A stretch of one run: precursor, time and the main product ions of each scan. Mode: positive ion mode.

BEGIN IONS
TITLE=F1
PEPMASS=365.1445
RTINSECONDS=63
115.953 11
149.048 9
149.092 15
157.061 14
157.086 15
167.064 15
180.004 9
207.060 9
207.136 13
219.052 19
227.036 11
233.074 100
235.113 15
237.061 12
238.070 10
244.115 11
259.070 10
260.118 11
319.144 15
347.231 9
349.142 15
363.101 10
363.187 13
363.217 11
END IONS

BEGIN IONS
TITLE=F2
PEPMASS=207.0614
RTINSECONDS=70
105.028 6
113.020 10
119.077 6
146.999 8
148.018 5
149.059 5
167.142 5
168.055 5
178.052 7
178.994 6
186.065 5
189.117 4
196.968 11
197.068 9
207.063 100
END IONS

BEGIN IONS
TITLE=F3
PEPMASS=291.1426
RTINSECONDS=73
123.039 4
162.966 6
172.985 10
180.079 7
184.996 8
207.012 7
207.063 7
220.996 8
221.045 13
226.995 5
233.073 8
246.065 5
272.156 6
275.096 6
275.941 6
283.829 5
289.093 8
291.141 100
END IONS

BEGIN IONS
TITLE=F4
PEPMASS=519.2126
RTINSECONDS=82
188.068 63
192.880 7
205.098 100
206.096 13
207.102 5
213.066 6
233.057 6
245.116 5
263.096 5
287.121 5
291.148 4
293.041 4
309.084 6
310.907 4
325.197 5
337.104 38
339.114 8
341.241 4
355.091 6
355.401 6
358.669 4
365.130 4
390.002 5
401.010 5
418.143 4
421.145 4
437.491 4
476.026 6
516.148 5
516.190 4
END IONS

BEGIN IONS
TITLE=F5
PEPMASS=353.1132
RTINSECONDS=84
144.107 6
161.057 7
163.025 9
175.014 7
183.097 15
188.059 5
209.082 6
216.028 8
219.054 7
243.062 9
252.087 8
259.101 9
263.012 10
263.075 17
283.075 8
284.015 7
290.950 7
296.004 9
299.095 7
307.110 100
308.111 14
309.119 6
326.007 7
335.102 5
338.940 7
351.129 11
351.211 5
END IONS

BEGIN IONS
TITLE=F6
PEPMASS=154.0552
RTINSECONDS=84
109.059 11
130.997 6
132.036 9
141.045 13
142.995 6
143.998 7
154.054 100
END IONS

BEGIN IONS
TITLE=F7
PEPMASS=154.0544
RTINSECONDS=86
88.948 5
113.957 5
118.041 6
119.036 9
126.995 4
128.038 6
131.033 5
137.019 5
141.045 16
145.013 4
149.006 4
154.054 100
END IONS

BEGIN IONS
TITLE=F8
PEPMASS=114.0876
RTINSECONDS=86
90.941 7
114.088 100
END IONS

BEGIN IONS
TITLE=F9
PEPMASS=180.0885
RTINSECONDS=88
85.024 7
105.028 14
124.048 6
125.104 5
133.083 4
135.082 6
137.093 5
153.019 7
155.040 8
162.080 17
171.085 69
180.090 100
END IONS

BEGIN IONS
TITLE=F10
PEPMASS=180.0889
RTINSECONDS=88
85.061 6
95.047 5
124.049 4
125.090 12
128.953 5
135.036 7
139.071 6
143.103 6
144.061 7
145.014 8
157.055 5
157.962 4
159.037 9
161.011 8
161.058 5
162.078 13
171.081 90
175.151 5
180.088 100
END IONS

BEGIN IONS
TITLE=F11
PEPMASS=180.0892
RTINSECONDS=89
79.048 3
97.095 4
105.035 5
118.044 3
124.014 3
124.047 9
125.091 5
143.109 4
144.062 3
153.050 3
155.975 2
157.042 2
160.049 4
162.077 11
163.082 4
166.056 3
168.050 4
169.979 3
171.083 100
171.828 3
173.080 3
175.031 3
178.047 3
180.088 59
END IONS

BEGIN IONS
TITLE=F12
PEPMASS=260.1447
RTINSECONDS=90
124.089 9
132.096 12
133.098 8
143.103 50
144.114 7
153.958 8
155.035 6
157.003 7
162.076 14
164.075 8
167.056 9
170.068 10
171.085 99
172.083 9
173.051 7
175.969 5
178.805 6
180.089 100
181.063 9
181.104 12
182.086 5
186.047 6
198.109 5
199.062 27
203.058 8
203.085 6
209.068 7
209.119 6
217.073 10
218.044 5
218.078 6
231.085 8
235.083 5
238.026 6
243.033 16
249.028 8
END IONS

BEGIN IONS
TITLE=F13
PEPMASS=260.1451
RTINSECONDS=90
86.091 8
125.088 7
129.096 6
132.100 19
143.070 7
143.104 23
144.108 6
158.115 3
162.077 5
170.113 3
170.787 4
171.085 31
180.088 100
181.090 11
182.094 11
183.981 3
189.127 4
198.112 4
199.064 4
203.074 5
207.099 4
215.022 6
217.073 13
218.075 6
231.077 7
235.038 5
235.064 5
242.139 4
243.037 5
245.013 5
END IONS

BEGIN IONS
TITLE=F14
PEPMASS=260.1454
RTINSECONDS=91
124.079 2
124.995 3
125.094 5
130.039 5
132.103 4
143.102 13
152.105 3
162.081 6
163.026 4
171.085 34
180.090 100
181.049 3
182.100 5
188.974 3
191.053 3
199.064 7
200.069 2
217.075 10
219.026 3
229.016 3
231.072 3
241.046 3
243.033 3
244.028 4
244.158 3
258.167 3
END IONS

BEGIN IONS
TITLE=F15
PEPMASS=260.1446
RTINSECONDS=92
75.041 4
84.033 3
97.098 4
98.981 4
125.093 15
128.098 3
131.972 3
132.098 5
135.052 3
143.106 27
144.057 3
144.111 3
152.056 3
154.059 4
162.077 10
171.085 48
175.036 4
180.088 100
181.086 6
182.094 4
187.973 3
198.117 5
199.061 7
199.104 3
200.988 3
202.020 4
204.017 3
205.058 3
215.055 5
217.070 7
229.049 3
231.081 8
231.999 3
235.083 6
243.033 7
244.119 4
END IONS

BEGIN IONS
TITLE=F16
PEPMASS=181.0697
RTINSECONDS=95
97.095 3
109.058 3
113.958 3
124.047 13
125.092 4
133.016 3
138.050 4
139.035 3
141.957 3
142.059 2
145.016 2
159.961 5
165.087 7
171.083 35
172.085 4
181.071 100
END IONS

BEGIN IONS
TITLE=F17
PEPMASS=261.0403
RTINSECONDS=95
86.091 12
125.089 9
126.099 13
127.076 8
139.113 12
143.103 18
144.106 8
151.065 9
162.083 14
170.965 19
171.086 29
180.088 100
181.092 8
190.934 9
195.047 8
199.065 8
217.012 10
232.083 12
239.130 11
241.054 7
256.972 11
259.096 11
261.042 8
END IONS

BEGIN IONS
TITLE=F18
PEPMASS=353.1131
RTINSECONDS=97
130.935 8
142.090 8
152.082 6
169.022 8
183.101 6
194.119 9
195.042 6
196.074 7
198.048 7
219.053 17
223.130 5
232.061 9
262.065 8
263.082 25
265.030 5
275.056 5
285.077 8
301.174 5
307.104 100
307.158 10
308.110 13
319.174 5
333.164 5
351.169 17
351.226 6
353.115 5
END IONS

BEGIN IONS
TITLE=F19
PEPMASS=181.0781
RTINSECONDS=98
97.960 14
105.029 13
113.052 19
123.047 22
124.045 100
127.050 21
131.964 17
139.008 21
139.072 13
139.961 12
141.959 10
159.960 27
163.024 20
171.880 10
END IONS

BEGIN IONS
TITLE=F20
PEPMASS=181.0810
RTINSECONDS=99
123.042 24
124.044 62
125.052 100
139.957 24
141.956 87
150.960 19
159.968 18
165.090 61
171.083 47
175.980 18
END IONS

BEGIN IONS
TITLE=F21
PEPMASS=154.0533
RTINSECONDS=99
107.046 4
118.937 4
119.031 10
128.040 7
130.014 9
132.040 5
133.049 6
145.015 4
147.009 4
149.002 8
154.055 100
END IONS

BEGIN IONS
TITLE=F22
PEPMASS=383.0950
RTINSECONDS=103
130.973 5
139.062 11
142.085 5
142.962 11
147.076 10
181.071 8
183.098 20
185.042 6
186.002 10
198.056 5
213.111 6
221.041 6
221.116 7
223.091 20
223.152 7
225.111 49
226.058 7
227.090 8
238.073 8
245.108 12
257.047 7
263.899 5
289.081 7
292.045 10
309.010 5
321.134 8
328.979 8
331.215 6
353.979 5
367.127 7
374.906 6
383.098 100
END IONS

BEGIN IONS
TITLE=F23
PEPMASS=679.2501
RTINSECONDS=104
133.045 5
186.957 6
230.042 5
318.088 3
321.104 5
334.986 4
337.105 27
338.050 4
338.110 19
344.179 6
348.004 4
353.203 4
363.179 4
365.137 100
365.843 5
366.139 23
367.156 4
368.147 4
387.043 4
421.068 5
433.042 7
447.975 6
454.763 8
471.083 5
498.983 4
516.535 6
541.082 4
549.098 5
555.074 4
591.977 4
597.052 4
605.523 5
622.053 5
END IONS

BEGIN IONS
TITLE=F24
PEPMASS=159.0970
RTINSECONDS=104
97.060 28
99.054 5
99.067 7
113.089 10
123.057 5
123.078 5
125.001 4
128.931 5
129.034 6
141.089 100
142.094 13
153.951 4
END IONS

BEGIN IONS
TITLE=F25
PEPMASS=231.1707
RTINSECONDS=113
86.091 100
91.091 22
99.077 27
105.029 29
117.076 59
127.996 25
151.064 30
154.051 30
167.024 45
168.082 42
171.008 22
171.029 29
171.099 70
176.066 38
177.005 23
181.079 38
182.068 70
185.156 49
186.991 23
191.028 34
191.971 47
197.078 64
209.061 47
225.041 27
END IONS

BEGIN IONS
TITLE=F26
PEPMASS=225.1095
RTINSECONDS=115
136.926 12
143.994 8
157.045 7
167.068 6
193.043 6
197.127 7
198.956 8
201.146 10
206.082 5
209.079 9
213.069 9
219.056 8
221.005 6
223.090 6
225.110 100
END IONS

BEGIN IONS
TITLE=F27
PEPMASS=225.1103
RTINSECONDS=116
84.955 5
109.100 8
111.078 4
119.083 5
123.110 8
125.932 6
127.094 4
132.084 4
135.038 6
139.031 5
139.044 7
155.067 4
169.046 5
180.084 6
195.058 6
200.968 6
207.095 8
207.126 5
209.141 5
225.110 100
END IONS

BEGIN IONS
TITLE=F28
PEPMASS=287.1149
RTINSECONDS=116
118.093 5
145.081 5
154.057 9
175.029 6
183.102 8
202.108 5
210.055 7
219.016 5
224.159 9
226.115 5
239.014 4
240.173 6
242.090 10
243.173 11
244.113 5
245.035 7
245.115 5
255.135 6
267.055 12
269.106 4
269.160 18
272.075 9
274.080 6
287.114 100
END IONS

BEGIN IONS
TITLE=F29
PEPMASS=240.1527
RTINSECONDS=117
89.055 100
99.038 8
105.035 10
126.041 5
128.946 5
131.065 4
133.081 86
134.086 8
136.929 4
137.054 6
139.049 6
151.094 15
153.086 5
155.065 18
163.073 23
173.078 3
177.110 30
179.067 8
181.048 10
195.032 6
195.123 24
203.073 6
205.107 3
211.055 3
221.121 3
225.849 3
227.019 4
237.782 4
240.156 14
END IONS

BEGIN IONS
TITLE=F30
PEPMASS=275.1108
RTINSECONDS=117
84.078 6
120.025 8
125.055 10
138.055 7
151.035 8
152.109 6
154.051 9
155.052 13
160.983 8
189.044 9
191.067 12
197.078 9
197.120 7
202.096 6
212.069 7
228.168 6
230.065 8
231.079 8
237.080 6
257.146 7
259.114 12
267.094 7
275.110 100
END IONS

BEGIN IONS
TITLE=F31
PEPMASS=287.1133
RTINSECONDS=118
127.038 4
139.037 4
144.064 6
147.116 4
149.088 5
151.035 5
151.075 3
160.982 4
163.059 5
165.028 3
167.017 4
171.100 4
173.091 5
175.966 4
177.004 4
177.157 4
183.101 4
189.069 5
191.060 5
191.128 3
193.010 4
196.086 3
201.991 4
215.068 5
224.083 8
229.105 4
231.040 4
241.029 3
241.159 5
243.052 3
256.087 5
262.137 5
269.158 11
285.134 3
285.164 3
287.114 100
END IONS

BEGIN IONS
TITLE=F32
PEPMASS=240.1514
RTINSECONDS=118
85.059 4
88.909 5
89.055 100
89.092 4
105.029 3
108.029 4
112.955 4
133.082 79
134.088 4
137.095 3
139.112 5
151.093 16
153.048 6
161.053 7
161.098 6
163.074 22
164.081 3
165.063 5
168.919 4
170.076 5
177.035 4
177.111 19
179.067 4
191.050 4
195.103 5
195.122 8
217.068 11
221.089 4
223.143 4
229.071 7
END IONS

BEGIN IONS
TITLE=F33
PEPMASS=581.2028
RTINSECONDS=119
139.012 8
145.045 8
152.061 7
203.094 8
206.029 8
231.997 8
232.123 11
235.100 7
261.078 7
263.057 7
267.120 55
267.155 28
273.076 13
291.086 9
301.091 9
303.086 100
304.095 17
308.031 9
325.061 9
337.106 56
338.109 14
339.101 14
358.124 7
365.138 11
366.133 18
417.123 9
422.076 8
427.099 8
435.124 36
436.137 10
453.144 10
479.111 8
500.053 9
518.087 7
548.044 11
551.959 8
END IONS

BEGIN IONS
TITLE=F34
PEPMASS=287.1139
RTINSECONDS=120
88.071 3
116.068 2
117.067 3
140.039 2
154.063 3
167.080 3
170.022 3
174.089 3
184.069 3
189.080 3
189.119 2
207.120 3
209.094 3
215.056 3
224.085 2
226.071 2
226.095 4
227.097 2
229.033 2
237.103 2
237.221 2
244.949 2
250.185 3
259.084 4
263.077 3
267.151 2
268.133 2
270.063 5
270.165 3
271.171 3
285.169 11
287.113 100
END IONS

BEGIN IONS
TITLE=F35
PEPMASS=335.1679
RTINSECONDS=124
149.056 1
335.168 100
END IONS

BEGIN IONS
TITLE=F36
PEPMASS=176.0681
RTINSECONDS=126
121.095 1
125.057 1
130.998 1
132.042 1
132.101 1
141.046 1
152.989 1
153.048 1
154.055 20
155.063 1
157.015 1
164.009 1
167.019 1
169.041 1
174.014 1
176.069 100
END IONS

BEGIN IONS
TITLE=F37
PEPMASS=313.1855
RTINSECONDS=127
87.039 5
89.055 42
101.055 24
102.041 2
102.063 1
103.072 2
105.028 4
107.063 4
119.069 3
123.041 1
130.085 1
132.070 1
133.051 2
133.082 41
134.088 3
145.083 46
146.086 5
149.058 53
150.070 1
151.094 17
152.095 1
155.071 1
163.095 7
177.107 2
189.111 10
190.115 1
207.121 12
208.126 2
221.090 1
225.141 3
251.148 4
252.151 2
258.051 2
269.163 6
289.903 1
313.187 100
END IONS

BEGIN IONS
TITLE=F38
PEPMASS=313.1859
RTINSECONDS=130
84.957 4
87.044 4
89.055 39
101.056 16
105.031 6
107.066 3
133.081 70
134.085 9
136.080 3
145.084 32
148.074 4
149.056 100
150.057 7
151.036 4
151.096 9
153.055 5
163.097 10
169.046 7
169.101 4
177.103 3
178.117 3
186.053 3
189.113 10
190.110 4
196.087 3
197.063 4
207.120 7
207.135 8
225.135 4
230.114 6
237.035 5
259.055 3
265.144 3
301.078 4
311.146 7
313.185 69
END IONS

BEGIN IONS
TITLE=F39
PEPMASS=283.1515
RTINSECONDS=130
87.038 5
89.054 24
95.046 2
99.039 2
105.028 2
123.038 2
130.083 2
133.085 24
134.085 3
141.053 2
141.090 2
144.022 2
151.096 3
177.002 1
177.111 14
188.049 2
193.113 2
203.142 2
204.145 2
204.979 2
218.125 2
225.088 2
231.060 2
231.091 2
232.056 2
237.083 2
239.144 2
240.151 2
242.081 3
251.142 2
255.197 2
257.056 2
265.144 12
267.122 2
271.047 2
283.152 100
END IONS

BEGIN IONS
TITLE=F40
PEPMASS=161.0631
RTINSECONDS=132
91.056 2
105.034 1
126.038 4
129.037 2
135.049 1
139.049 11
142.096 2
142.961 1
145.014 2
145.032 2
146.039 2
147.056 2
148.028 2
161.062 100
END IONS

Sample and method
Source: Homo sapiens
MS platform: maXis
Study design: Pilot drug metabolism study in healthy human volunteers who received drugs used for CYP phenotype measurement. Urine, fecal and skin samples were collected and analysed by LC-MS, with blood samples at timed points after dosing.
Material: skin
Clinical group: healthy
Study: DrugMetabolism
Accession: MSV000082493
